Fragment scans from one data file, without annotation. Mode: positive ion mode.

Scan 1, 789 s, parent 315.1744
- > 10 %: 132.989; 233.857; 315.177

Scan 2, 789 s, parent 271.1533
- > 10 %: 135.004; 144.087; 148.088; 171.064; 213.012; 215.095; 271.151; 271.154; 271.156

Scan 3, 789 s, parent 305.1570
- ≤ 10 %: 142.057; 151.006; 168.950; 236.056
- > 10 %: 305.156; 305.159; 305.161

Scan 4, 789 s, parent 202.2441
- > 10 %: 116.146; 117.147; 202.245

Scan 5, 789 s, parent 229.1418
- ≤ 10 %: 155.063; 171.062; 190.052
- > 10 %: 229.140; 229.142; 229.144

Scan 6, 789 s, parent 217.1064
- ≤ 10 %: 171.085
- > 10 %: 116.973; 217.105; 217.107; 217.109

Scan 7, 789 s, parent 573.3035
- > 10 %: 139.031; 404.013; 487.232; 571.249; 573.302; 573.306; 573.309

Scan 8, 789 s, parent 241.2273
- > 10 %: 96.069; 129.150; 198.224; 199.231; 224.203; 241.227

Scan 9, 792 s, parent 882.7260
- > 10 %: 101.060; 130.161; 145.124; 146.126; 245.180; 289.239; 361.299; 577.471; 650.530; 717.395; 865.687; 880.597; 882.713; 882.727

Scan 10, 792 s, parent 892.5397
- > 10 %: 105.070; 105.072; 107.090; 115.077; 133.087; 223.111; 401.235; 490.285; 809.290; 885.462; 892.534; 892.544; 892.548; 892.553

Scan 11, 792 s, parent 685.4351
- ≤ 10 %: 385.186; 551.518; 635.491; 667.515; 674.675
- > 10 %: 685.439; 685.443

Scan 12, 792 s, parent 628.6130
- ≤ 10 %: 201.246; 308.291; 626.603; 626.659
- > 10 %: 628.614; 628.622

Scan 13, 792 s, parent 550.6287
- ≤ 10 %: 550.242; 550.439; 550.657; 550.694; 550.761
- > 10 %: 550.620; 550.624; 550.628; 550.631; 550.635

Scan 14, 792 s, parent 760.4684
- > 10 %: 105.069; 105.070; 105.072; 105.074; 133.085; 133.087; 133.089; 147.084; 743.408; 760.459; 760.463; 760.468; 760.472; 760.476

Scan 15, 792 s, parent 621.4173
- ≤ 10 %: 117.089; 165.094; 354.400; 491.297; 503.140; 619.440
- > 10 %: 133.089; 133.091; 603.416; 619.444; 621.412; 621.416; 621.420; 621.424

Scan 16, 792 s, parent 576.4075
- ≤ 10 %: 107.968; 122.069; 413.289; 507.150
- > 10 %: 121.066; 133.087; 146.108; 147.082; 158.965; 233.188; 411.111; 559.388; 559.395; 576.412

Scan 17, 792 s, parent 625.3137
- ≤ 10 %: 307.166; 489.135; 579.121
- > 10 %: 625.318

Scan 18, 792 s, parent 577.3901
- ≤ 10 %: 343.215; 519.304
- > 10 %: 121.068; 577.392

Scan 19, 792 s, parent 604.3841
- > 10 %: 121.068; 163.078; 177.129; 178.136; 207.103; 263.170; 358.963; 475.231; 531.299; 532.301; 602.384; 602.399; 604.375; 604.387

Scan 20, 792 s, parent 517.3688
- ≤ 10 %: 381.158
- > 10 %: 118.124; 118.128; 501.348; 515.386; 517.368; 517.372; 517.375

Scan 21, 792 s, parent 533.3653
- ≤ 10 %: 124.089; 251.129; 413.190; 413.498; 461.266; 526.945
- > 10 %: 533.363; 533.370

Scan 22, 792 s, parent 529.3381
- ≤ 10 %: 101.060; 117.112; 215.132; 367.150; 415.899; 527.409; 527.423
- > 10 %: 529.334

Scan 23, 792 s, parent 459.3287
- ≤ 10 %: 391.198
- > 10 %: 115.077; 191.033; 459.327; 459.330; 459.333

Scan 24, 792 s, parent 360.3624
- > 10 %: 119.087; 268.302; 360.360

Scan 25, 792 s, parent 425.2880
- > 10 %: 111.081; 151.078; 239.152; 385.204; 403.197; 409.319; 425.284; 425.287; 425.291; 425.294

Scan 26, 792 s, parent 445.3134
- ≤ 10 %: 172.120; 299.165; 387.176; 406.125; 408.152
- > 10 %: 445.309; 445.312; 445.316; 445.319

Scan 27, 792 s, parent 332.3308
- ≤ 10 %: 119.085; 119.087; 240.270
- > 10 %: 119.088; 332.330; 332.333; 332.336

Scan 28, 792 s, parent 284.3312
- ≤ 10 %: 284.299
- > 10 %: 284.291; 284.329; 284.331; 284.334; 284.337; 284.339

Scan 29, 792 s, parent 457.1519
- ≤ 10 %: 97.027
- > 10 %: 132.989; 159.067; 457.151; 457.158

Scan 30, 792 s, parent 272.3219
- > 10 %: 184.206; 185.212; 186.224; 187.226

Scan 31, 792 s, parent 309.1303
- ≤ 10 %: 181.050
- > 10 %: 162.095; 195.997; 241.099; 259.054; 307.191; 309.130; 309.133

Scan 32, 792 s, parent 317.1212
- ≤ 10 %: 133.929
- > 10 %: 98.964; 99.952; 126.971; 133.934; 233.857; 235.857; 275.103; 317.122; 317.124

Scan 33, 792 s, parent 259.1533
- > 10 %: 258.142; 259.115; 259.148; 259.153

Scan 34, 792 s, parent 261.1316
- ≤ 10 %: 221.128
- > 10 %: 261.128; 261.131; 261.133

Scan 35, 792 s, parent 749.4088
- > 10 %: 149.017; 303.683; 581.386; 669.080; 744.446; 744.451; 744.464; 745.447; 745.456; 749.400; 749.405; 749.409; 749.413; 749.417

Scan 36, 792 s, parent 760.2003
- > 10 %: 224.068; 281.000; 355.073; 371.100; 371.103; 371.106; 371.109; 372.099; 559.152; 584.117; 595.184; 744.171; 760.198; 760.206

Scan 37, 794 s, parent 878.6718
- > 10 %: 98.923; 217.107; 217.179; 217.186; 219.060; 270.314; 307.848; 329.980; 361.215; 720.480; 878.666; 878.671; 878.675; 878.680

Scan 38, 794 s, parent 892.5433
- > 10 %: 105.069; 105.070; 105.072; 106.074; 121.069; 131.073; 131.091; 133.087; 133.091; 133.092; 225.136; 892.539; 892.544; 892.548

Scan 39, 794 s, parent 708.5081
- > 10 %: 101.074; 102.093; 102.130; 103.132; 369.306; 607.448; 608.418; 663.451; 663.459; 664.461; 665.463; 708.509; 708.518

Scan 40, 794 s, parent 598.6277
- ≤ 10 %: 598.202; 598.697
- > 10 %: 597.599; 598.620; 598.631; 598.643

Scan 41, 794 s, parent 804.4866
- > 10 %: 105.070; 105.072; 105.074; 121.066; 131.086; 133.085; 133.087; 133.089; 134.092; 225.120; 804.477; 804.482; 804.491; 804.495

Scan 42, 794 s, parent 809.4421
- ≤ 10 %: 401.216; 537.143; 607.292; 791.425; 807.591
- > 10 %: 129.105; 169.086; 609.346; 675.369; 809.433; 809.438; 809.442; 809.447; 809.451

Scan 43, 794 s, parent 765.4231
- ≤ 10 %: 99.123; 127.037; 378.304; 489.177; 743.050; 763.386; 763.399; 763.469; 763.473
- > 10 %: 765.413; 765.417; 765.422; 765.426; 765.431

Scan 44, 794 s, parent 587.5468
- ≤ 10 %: 530.374
- > 10 %: 128.144; 130.159; 130.163; 130.164; 299.255; 299.277; 587.548; 587.552

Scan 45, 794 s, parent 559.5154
- ≤ 10 %: 102.132; 200.243; 557.457
- > 10 %: 161.113; 559.511; 559.515; 559.518; 559.522

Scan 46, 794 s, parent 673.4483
- > 10 %: 105.069; 105.070; 105.074; 106.077; 133.025; 133.085; 133.087; 135.043; 317.237; 468.154; 655.392; 656.420; 671.506; 673.448

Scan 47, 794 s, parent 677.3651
- ≤ 10 %: 126.068; 512.291; 609.592; 612.362; 658.393; 675.287; 675.369
- > 10 %: 112.052; 200.102; 609.342; 609.350; 610.345; 677.362; 677.371

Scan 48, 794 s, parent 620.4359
- > 10 %: 133.089; 133.105; 209.116; 233.193; 277.224; 387.133; 453.173; 529.280; 546.276; 604.433; 605.413; 618.383; 620.436; 620.440

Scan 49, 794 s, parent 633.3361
- > 10 %: 482.205; 631.327; 633.330; 633.342

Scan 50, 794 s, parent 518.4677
- ≤ 10 %: 95.088; 98.056; 124.114; 198.149; 198.155; 211.180; 211.185; 211.187; 365.281; 516.459
- > 10 %: 211.182; 518.465; 518.469; 518.472

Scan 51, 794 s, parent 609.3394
- ≤ 10 %: 609.307
- > 10 %: 609.342

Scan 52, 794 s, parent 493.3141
- ≤ 10 %: 290.138; 293.117; 303.108; 357.151; 379.060; 427.043; 427.271; 449.159
- > 10 %: 103.054; 111.043; 493.310; 493.313; 493.317; 493.320

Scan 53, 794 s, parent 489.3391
- ≤ 10 %: 471.267; 487.358
- > 10 %: 489.345

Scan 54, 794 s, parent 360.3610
- ≤ 10 %: 268.304
- > 10 %: 360.357; 360.363; 360.366

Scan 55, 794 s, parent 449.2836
- ≤ 10 %: 98.034; 98.036; 111.041; 111.044; 137.095; 145.128; 156.084; 211.187; 315.194; 383.191; 406.335
- > 10 %: 111.043; 449.286; 449.289

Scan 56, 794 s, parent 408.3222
- ≤ 10 %: 111.093; 199.158; 211.180; 211.182; 211.185; 212.187; 239.084; 339.195
- > 10 %: 198.151; 198.153; 408.322; 408.325; 408.328

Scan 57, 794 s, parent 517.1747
- > 10 %: 107.967; 120.989; 146.914; 156.074; 297.080; 313.994; 379.002; 382.910; 411.233; 449.882; 517.171; 517.174; 517.178; 517.181

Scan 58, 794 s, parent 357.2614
- ≤ 10 %: 119.073; 294.130
- > 10 %: 357.259; 357.265

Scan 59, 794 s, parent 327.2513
- ≤ 10 %: 199.182; 264.281; 281.267; 308.233
- > 10 %: 150.095; 187.059; 270.036; 293.260; 300.273; 310.178; 327.248; 327.250; 327.253; 327.256

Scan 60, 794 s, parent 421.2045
- ≤ 10 %: 135.004; 287.018; 297.069; 345.161; 347.172
- > 10 %: 150.985; 171.068; 285.956; 347.167; 421.201; 421.204; 421.207; 421.211

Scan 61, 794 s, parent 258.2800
- > 10 %: 240.270; 258.281; 258.284

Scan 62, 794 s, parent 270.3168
- ≤ 10 %: 186.222; 186.224; 186.226
- > 10 %: 270.317; 270.319

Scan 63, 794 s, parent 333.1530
- ≤ 10 %: 130.000; 181.953; 196.980; 200.979
- > 10 %: 333.151; 333.154; 333.157

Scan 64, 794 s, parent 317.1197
- > 10 %: 98.961; 133.931; 135.924; 135.928; 135.930; 181.949; 233.862; 235.855; 235.860; 254.005; 258.917; 274.888; 317.122; 317.124

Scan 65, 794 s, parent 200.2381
- ≤ 10 %: 116.144; 116.146; 117.147
- > 10 %: 200.238; 200.241

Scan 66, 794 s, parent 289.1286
- ≤ 10 %: 247.026
- > 10 %: 184.984; 289.126; 289.129

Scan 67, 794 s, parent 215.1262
- ≤ 10 %: 147.029; 197.087
- > 10 %: 215.128; 215.130

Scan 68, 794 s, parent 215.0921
- > 10 %: 215.091; 215.095

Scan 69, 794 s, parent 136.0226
- > 10 %: 108.005; 109.014; 136.022; 136.024; 136.025

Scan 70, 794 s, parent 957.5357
- > 10 %: 101.060; 103.066; 133.089; 145.124; 148.986; 155.110; 226.944; 790.638; 957.524; 957.529; 957.534; 957.539; 957.544; 957.548

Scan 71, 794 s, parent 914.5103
- > 10 %: 111.044; 145.123; 218.920; 479.246; 487.246; 912.544; 912.616; 914.498; 914.517

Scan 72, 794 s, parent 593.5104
- > 10 %: 593.504; 593.508; 593.512; 593.516; 593.519; 593.527

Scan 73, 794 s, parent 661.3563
- ≤ 10 %: 267.179; 363.179; 424.258; 490.170; 524.930; 593.358; 613.171; 659.298
- > 10 %: 163.078; 493.145; 661.352; 661.356; 661.360; 661.365

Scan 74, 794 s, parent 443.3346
- ≤ 10 %: 217.084; 276.113; 299.170; 300.172; 316.185; 396.127; 400.258
- > 10 %: 199.077; 199.135; 299.165; 399.250; 399.256; 427.297; 443.337

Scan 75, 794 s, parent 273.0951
- > 10 %: 260.924; 273.093; 273.096; 273.098

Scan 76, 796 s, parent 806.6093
- ≤ 10 %: 146.158; 199.184; 202.247; 804.670; 806.621
- > 10 %: 200.238; 201.242; 201.246

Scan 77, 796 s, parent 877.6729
- > 10 %: 96.085; 158.965; 173.160; 213.199; 217.105; 217.107; 217.112; 270.311; 270.314; 270.319; 270.322; 271.320; 877.673; 877.682

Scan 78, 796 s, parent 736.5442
- ≤ 10 %: 128.144; 129.103; 131.165; 736.538; 736.551
- > 10 %: 130.161

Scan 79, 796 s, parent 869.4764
- ≤ 10 %: 867.455
- > 10 %: 148.002; 156.076; 270.319; 272.316; 451.184; 531.449; 783.594; 809.451; 867.469; 869.476; 869.481; 869.485

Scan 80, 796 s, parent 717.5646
- ≤ 10 %: 109.024; 715.530
- > 10 %: 109.103; 130.163; 155.112; 195.104; 629.383; 717.556; 717.560; 717.565; 717.573

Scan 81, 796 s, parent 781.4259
- ≤ 10 %: 111.043; 129.997; 215.167; 717.353; 717.400; 779.410
- > 10 %: 98.036; 139.074; 201.112; 214.118; 781.423; 781.427; 781.432; 781.436

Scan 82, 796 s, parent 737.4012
- ≤ 10 %: 735.120; 735.479
- > 10 %: 127.039; 127.043; 271.318; 668.434; 735.385; 737.392; 737.396; 737.401; 737.405; 737.409

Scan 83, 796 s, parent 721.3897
- ≤ 10 %: 98.034; 420.883; 504.247; 516.323; 585.202; 655.930; 719.382; 719.462
- > 10 %: 721.388; 721.392; 721.396

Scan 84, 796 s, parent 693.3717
- > 10 %: 98.034; 112.051; 123.081; 142.061; 155.067; 184.891; 200.107; 200.245; 615.341; 691.435; 693.364; 693.368; 693.372; 693.381

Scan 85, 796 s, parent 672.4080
- > 10 %: 105.070; 105.072; 105.075; 149.100; 149.103; 265.171; 547.192; 551.325; 609.339; 609.346; 656.396; 672.407; 672.411; 672.415

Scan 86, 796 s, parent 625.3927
- > 10 %: 625.291; 625.334; 625.338; 625.374; 625.393; 625.397; 625.401

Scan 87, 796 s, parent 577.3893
- > 10 %: 119.090; 121.064; 133.089; 149.098; 197.120; 209.118; 412.220; 425.151; 447.228; 447.255; 559.410; 560.386; 575.423; 577.396

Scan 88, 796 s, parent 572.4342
- > 10 %: 103.076; 117.093; 173.083; 327.205; 415.255; 421.230; 421.237; 503.363; 555.399; 555.407; 555.410; 555.418; 572.432; 572.439

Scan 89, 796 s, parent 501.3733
- > 10 %: 101.071; 102.092; 102.093; 102.125; 102.128; 102.132; 103.132; 104.096; 403.333; 499.358; 501.369; 501.373; 501.376; 501.380

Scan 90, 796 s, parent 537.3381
- ≤ 10 %: 111.043; 121.104; 142.061; 387.092; 471.216; 502.279; 510.229; 535.376
- > 10 %: 537.337; 537.341; 537.345

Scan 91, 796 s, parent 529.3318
- ≤ 10 %: 126.104; 161.121; 177.134; 315.211; 445.116; 512.391; 527.148; 527.380
- > 10 %: 527.402; 529.338

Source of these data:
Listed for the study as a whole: Penicillium atramentosum, Vibrio cholerae O1 biovar El Tor
Mass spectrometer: timsTOF fleX
Preparation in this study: LC-TIMS-MS/MS and MALDI-TIMS-qTOF imaging on a timsTOF fleX; samples at 1 mg/mL in methanol.
Sample: method: timsTOF fleX
Study: TIMSCONVERT Raw Data LC-TIMS-MS/MS MALDI-TIMS-qTOF-DD MAALDI-TIMS-qTOF-IMS
Accession: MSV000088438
